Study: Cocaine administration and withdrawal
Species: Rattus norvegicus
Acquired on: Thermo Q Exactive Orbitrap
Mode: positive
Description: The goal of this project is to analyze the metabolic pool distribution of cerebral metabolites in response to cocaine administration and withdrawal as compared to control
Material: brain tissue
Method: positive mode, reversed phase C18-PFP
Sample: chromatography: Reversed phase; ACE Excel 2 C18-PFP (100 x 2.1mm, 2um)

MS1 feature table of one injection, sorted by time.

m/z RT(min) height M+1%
674.7 2.90 2.2e5 -
811.1 2.91 2.2e5 -
665.8 2.91 1.7e5 68
972.7 2.92 3.4e5 72
810.9 2.92 2.8e5 -
624.4 2.92 1.5e5 43
655.1 2.93 2.5e6 -
817.9 2.93 4.1e5 -
675.7 2.93 2.6e5 26
624.2 2.93 1.7e5 36
818.5 2.94 3.0e6 -
546.1 2.94 5.9e5 -
567.4 2.94 1.9e5 -
375.2 2.94 1.5e5 27
900.5 2.94 1.9e5 45
246.0 2.95 9.3e6 9
244.0 2.95 9.1e6 13
855.5 2.95 2.9e5 24
545.7 2.95 2.3e5 -
488.7 2.95 2.3e5 24
642.0 2.95 2.3e5 32
877.7 2.96 3.1e6 -
195.9 2.96 2.4e5 -
917.8 2.96 2.3e5 -
197.1 2.96 1.8e5 -
883.1 2.96 1.8e5 -
972.3 2.96 1.8e5 -
879.2 2.96 1.7e5 20
702.4 2.97 2.8e6 -
585.5 2.97 7.1e5 12
432.3 2.97 4.5e5 25
648.6 2.97 3.5e5 21
734.6 2.97 2.8e5 -
701.8 2.97 2.9e5 -
613.6 2.97 1.6e5 -
599.5 2.98 2.9e6 -
799.0 2.98 1.5e6 9
479.8 2.98 7.1e5 6
591.7 2.99 1.9e5 40
817.0 2.99 1.5e5 -
638.5 3.00 5.5e5 -
724.0 3.00 2.2e5 33
511.0 3.00 2.1e5 -
795.1 3.00 1.6e5 -
851.0 3.00 2.5e5 27
682.8 3.01 1.1e6 -
595.7 3.01 1.0e6 -
546.4 3.01 4.0e5 -
909.8 3.01 3.0e5 -
910.5 3.02 2.6e5 -
531.8 3.02 1.5e5 -
596.1 3.03 3.3e6 -
477.0 3.03 6.5e5 -
794.2 3.03 1.9e6 -
786.5 3.03 2.9e5 -
590.2 3.03 2.9e5 -
904.9 3.03 2.2e5 87
729.0 3.03 1.6e5 69
583.5 3.03 1.5e5 -
743.7 3.04 4.3e5 23
237.1 3.04 3.6e5 16
558.2 3.04 3.5e5 15
905.4 3.05 6.3e5 -
214.1 3.05 2.0e5 17
679.5 3.06 1.2e6 -
543.8 3.06 4.7e5 13
754.5 3.06 9.2e5 -
959.3 3.06 6.4e5 -
603.7 3.06 5.2e5 11
767.6 3.07 1.3e6 -
958.7 3.07 4.3e5 -
548.6 3.07 2.0e5 -
771.0 3.08 1.3e6 -
639.8 3.08 7.8e5 -
616.9 3.08 3.3e5 -
854.6 3.08 1.5e5 -
735.9 3.08 2.7e5 -
719.8 3.08 1.7e5 -
736.4 3.10 5.0e5 -
476.3 3.10 4.0e5 22
589.1 3.10 3.0e5 -
591.6 3.10 1.5e5 -
981.6 3.10 1.5e5 25
761.5 3.12 2.4e6 -
609.4 3.12 1.4e6 -
813.1 3.12 3.7e5 -
760.8 3.12 2.9e5 -
650.8 3.12 2.4e5 35
767.0 3.12 2.3e5 -
774.5 3.12 1.7e5 33
813.6 3.12 8.5e5 -
651.0 3.12 2.4e5 34
976.7 3.12 2.3e5 -
608.8 3.12 1.5e5 -
753.4 3.13 3.3e5 -
586.3 3.13 2.7e5 -
976.4 3.13 2.0e5 24
828.9 3.13 1.6e5 48
732.7 3.14 5.1e5 19
684.3 3.14 3.2e5 -
139.2 3.14 5.1e5 10
160.2 3.14 3.1e5 16
376.1 3.14 2.3e5 20
267.1 3.14 2.0e5 16
234.1 3.15 3.7e6 13
217.1 3.15 2.3e6 13
649.2 3.15 5.1e5 -
855.3 3.15 4.6e5 17
662.5 3.15 3.3e5 27
684.8 3.15 3.1e5 -
824.0 3.15 2.2e5 18
449.6 3.15 1.9e5 18
96.1 3.15 1.8e5 -
605.9 3.15 1.7e5 -
239.2 3.15 1.6e5 24
726.8 3.15 1.6e5 -
570.6 3.15 1.5e5 -
758.0 3.16 2.5e6 -
606.6 3.16 1.4e6 -
810.9 3.16 7.0e5 21
757.3 3.17 4.8e5 -
752.1 3.17 3.6e5 -
894.9 3.17 3.4e5 -
716.2 3.18 3.4e5 30
908.7 3.18 1.8e5 -
720.1 3.19 3.8e5 -
959.5 3.19 1.9e5 68
307.4 3.20 2.3e5 25
520.3 3.21 3.8e5 28
902.1 3.22 9.2e5 -
721.9 3.22 9.2e5 -
601.7 3.22 3.7e5 -
763.0 3.23 2.4e5 30
705.8 3.25 1.6e5 -
940.9 3.25 1.5e5 -
898.6 3.25 1.3e6 -
719.1 3.25 1.2e6 -
599.4 3.25 5.2e5 -
706.2 3.25 2.1e5 -
994.7 3.27 2.6e5 38
753.1 3.29 2.3e5 43
564.3 3.30 2.8e5 35
192.1 3.30 2.1e5 19
798.0 3.31 2.5e5 -
638.8 3.31 2.9e5 -
753.1 3.34 2.4e5 -
794.7 3.35 5.8e5 8
635.9 3.35 3.9e5 -
151.2 3.36 1.5e6 15
636.4 3.36 2.2e5 -
608.4 3.40 1.8e5 40
760.1 3.40 1.8e5 34
817.6 3.41 2.7e5 -
470.0 3.45 5.6e5 18
453.4 3.45 4.3e5 26
475.4 3.45 1.8e5 25
652.3 3.47 1.5e5 35
130.2 3.48 1.5e5 -
199.0 3.50 2.8e6 16
360.8 3.50 4.6e5 -
377.5 3.50 3.6e5 -
361.8 3.50 2.5e5 24
378.7 3.50 1.9e5 33
597.8 3.50 1.7e5 40
181.2 3.50 9.2e6 -
198.0 3.50 8.9e6 -
182.2 3.50 2.5e6 15
203.1 3.50 7.3e5 -
737.7 3.50 4.6e5 5
204.2 3.50 3.0e5 -
167.2 3.50 2.6e5 -
360.0 3.50 2.4e5 -
383.9 3.50 1.6e5 -
708.4 3.50 1.6e5 -
594.0 3.50 1.5e5 -
180.2 3.51 1.3e6 -
135.2 3.51 4.9e5 -
151.2 3.51 3.2e5 -
382.9 3.51 2.7e5 -
594.9 3.51 1.9e5 -
596.9 3.51 1.9e5 -
595.9 3.51 1.5e5 -
134.2 3.51 1.5e5 -
197.2 3.52 1.6e6 -
445.9 3.52 1.5e5 -
850.0 3.52 3.8e5 14
357.3 3.55 3.4e5 -
96.8 3.56 1.1e6 -
90.1 3.56 3.3e5 -
186.1 3.56 1.5e5 -
96.1 3.56 1.8e5 -
379.3 3.62 4.0e5 6
828.9 3.62 1.7e5 -
853.0 3.62 1.6e5 37
401.4 3.68 3.8e5 9
901.9 3.71 2.1e5 -
280.3 3.71 2.4e5 18
151.2 3.73 1.4e6 12
300.0 3.73 3.0e5 20
423.4 3.73 2.0e5 13
